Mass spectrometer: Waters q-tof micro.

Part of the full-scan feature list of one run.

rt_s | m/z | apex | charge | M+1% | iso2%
496 | 673.590 | 8.5e3 | 1 | 45 | -
496 | 962.842 | 1.8e3 | - | - | -
496 | 971.859 | 1.4e3 | - | - | -
496 | 668.633 | 9.2e3 | 1 | 51 | 15
496 | 969.860 | 5.0e3 | - | - | -
496 | 161.132 | 3.2e3 | - | - | -
496 | 175.148 | 1.6e3 | - | - | -
496 | 1020.947 | 1.5e3 | - | - | -
496 | 189.163 | 1.5e3 | - | - | -
496 | 135.117 | 1.9e3 | - | - | -
496 | 694.646 | 3.3e3 | - | - | -
496 | 699.605 | 2.5e3 | - | - | -
496 | 243.211 | 1.8e3 | - | - | -
496 | 149.133 | 1.8e3 | - | - | -
496 | 233.227 | 1.6e3 | - | - | -
496 | 689.558 | 1.5e3 | - | - | -
497 | 970.861 | 4.1e3 | - | - | -
497 | 147.117 | 2.0e3 | - | - | -
497 | 980.863 | 9.4e3 | 1 | 77 | -
497 | 952.834 | 4.4e3 | - | - | -
497 | 817.771 | 1.5e3 | - | - | -
498 | 956.856 | 1.0e4 | 1 | 55 | 27
498 | 840.743 | 4.8e3 | - | - | -
498 | 996.878 | 2.4e3 | - | - | -
498 | 983.892 | 2.0e3 | - | - | -
498 | 834.791 | 1.0e4 | 1 | 62 | 24
498 | 985.817 | 3.0e3 | 1 | 70 | 24
498 | 720.665 | 2.7e3 | - | - | -
498 | 1006.878 | 2.5e3 | 1 | 80 | -
498 | 725.618 | 1.6e3 | 1 | 56 | -
498 | 818.780 | 1.4e3 | - | - | -
498 | 875.813 | 2.2e3 | - | - | -
498 | 921.787 | 5.4e3 | 1 | 69 | -
498 | 995.875 | 3.6e3 | - | - | -
498 | 862.812 | 3.0e3 | 1 | 47 | -
499 | 839.763 | 1.2e4 | 1 | 36 | 13
499 | 959.805 | 1.1e4 | 1 | 75 | 30
499 | 563.539 | 3.4e3 | - | - | -
499 | 862.816 | 2.5e3 | 1 | 57 | -
499 | 859.716 | 2.4e3 | 1 | 54 | -
